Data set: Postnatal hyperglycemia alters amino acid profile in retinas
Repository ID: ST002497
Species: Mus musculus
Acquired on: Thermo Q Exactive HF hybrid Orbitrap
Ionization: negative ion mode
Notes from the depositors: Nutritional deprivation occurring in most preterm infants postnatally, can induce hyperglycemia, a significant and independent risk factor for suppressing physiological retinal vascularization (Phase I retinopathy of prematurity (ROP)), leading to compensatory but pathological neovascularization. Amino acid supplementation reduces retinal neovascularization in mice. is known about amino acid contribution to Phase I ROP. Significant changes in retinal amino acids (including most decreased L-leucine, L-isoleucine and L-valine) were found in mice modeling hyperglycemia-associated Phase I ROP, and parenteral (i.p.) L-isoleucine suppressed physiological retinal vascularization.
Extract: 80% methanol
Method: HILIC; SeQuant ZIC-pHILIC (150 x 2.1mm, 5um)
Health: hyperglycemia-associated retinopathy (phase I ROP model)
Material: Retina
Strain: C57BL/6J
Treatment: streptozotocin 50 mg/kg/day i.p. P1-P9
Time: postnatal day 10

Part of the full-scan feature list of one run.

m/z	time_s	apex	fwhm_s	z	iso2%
176.816	606	5.8e4	18	-	-
254.933	606	5.3e4	21	-	-
220.776	606	3.3e4	17	-	-
290.954	606	3.2e4	19	-	-
202.082	606	2.8e4	17	-	-
224.940	606	2.7e4	14	-	-
180.811	606	2.2e4	17	-	-
164.835	608	1.8e5	5	-	-
142.916	608	1.5e5	17	-	-
212.785	608	1.1e5	18	-	-
193.815	608	9.4e4	7	-	-
252.884	608	9.2e4	15	-	-
257.819	608	8.7e4	4	-	-
254.882	608	8.4e4	17	-	-
177.844	608	8.1e4	10	-	-
218.777	608	6.6e4	15	-	-
260.730	608	6.6e4	13	-	-
161.056	608	4.9e4	20	-	-
262.728	608	4.8e4	11	-	-
118.951	608	3.0e4	22	-	-
171.833	608	2.8e4	17	-	-
173.830	608	2.7e4	15	-	-
227.056	609	8.5e4	16	-	-
140.871	609	3.1e4	14	-	-
186.078	609	2.9e4	18	-	-
283.029	609	2.5e4	29	-	-
280.103	609	2.2e4	18	-	-
171.830	609	1.7e4	18	-	-
174.828	611	1.3e5	23	-	-
226.933	611	1.1e5	14	-	-
138.874	611	7.4e4	13	-	-
136.876	611	6.8e4	15	-	-
370.014	611	5.7e4	11	-	-
176.825	611	4.8e4	14	-	-
218.778	611	4.3e4	15	-	-
176.055	611	3.9e4	14	-	-
182.824	611	2.9e4	11	-	-
462.062	611	2.7e4	12	-	-
256.735	611	2.5e4	14	-	-
270.928	611	2.5e4	10	-	-
182.987	611	2.0e4	15	-	-
230.066	611	2.0e4	11	-	-
210.931	612	1.3e5	26	-	-
97.972	612	9.6e4	12	-	-
130.956	612	8.1e4	14	-	-
269.962	612	6.8e4	18	-	-
271.959	612	6.6e4	18	-	-
330.918	612	5.9e4	12	-	-
372.012	612	5.6e4	10	-	-
180.990	612	5.2e4	17	-	-
312.908	612	4.1e4	12	1	47
228.929	612	3.6e4	12	-	-
288.956	612	3.1e4	15	-	-
209.934	612	3.1e4	25	-	-
268.930	612	3.1e4	11	-	-
332.915	612	2.4e4	15	-	-
154.880	612	2.3e4	12	-	-
212.839	612	2.3e4	12	-	-
266.804	612	2.0e4	12	-	-
246.020	612	2.0e4	15	-	-
117.018	613	1.8e5	15	-	-
134.865	613	1.3e5	22	-	-
262.995	613	1.1e5	11	-	-
136.862	613	1.0e5	26	-	-
161.008	613	9.8e4	12	-	-
260.997	613	9.5e4	12	-	-
152.883	613	7.0e4	14	-	-
174.826	613	6.8e4	22	-	-
418.112	613	6.5e4	14	1	48
74.961	613	6.4e4	21	-	-
150.885	613	6.1e4	14	-	-
286.912	613	4.3e4	26	-	-
152.871	613	4.1e4	10	-	-
246.057	613	4.0e4	19	-	-
268.801	613	3.9e4	14	-	-
210.841	613	3.9e4	12	-	-
247.003	613	3.9e4	22	-	-
229.055	613	3.8e4	21	-	-
310.927	613	3.1e4	10	-	-
154.868	613	2.6e4	11	-	-
76.958	613	2.5e4	22	-	-
270.798	613	2.4e4	14	-	-
464.059	613	2.2e4	12	-	-
238.050	613	2.2e4	40	-	-
188.067	613	2.1e4	18	-	-
120.948	613	1.8e4	18	-	-
245.006	615	1.2e5	20	-	-
242.033	615	8.0e4	12	-	-
244.022	615	5.2e4	21	-	-
344.075	615	4.0e4	11	-	-
158.033	615	3.7e4	14	-	-
353.054	615	2.4e4	10	-	-
321.001	615	2.3e4	16	-	-
114.030	616	1.1e5	15	-	-
134.893	616	9.7e4	11	-	-
226.935	616	9.2e4	18	1	35
96.986	616	8.5e4	13	-	-
98.948	616	6.7e4	6	-	-
351.057	616	6.0e4	12	-	-
167.836	616	5.2e4	21	-	-
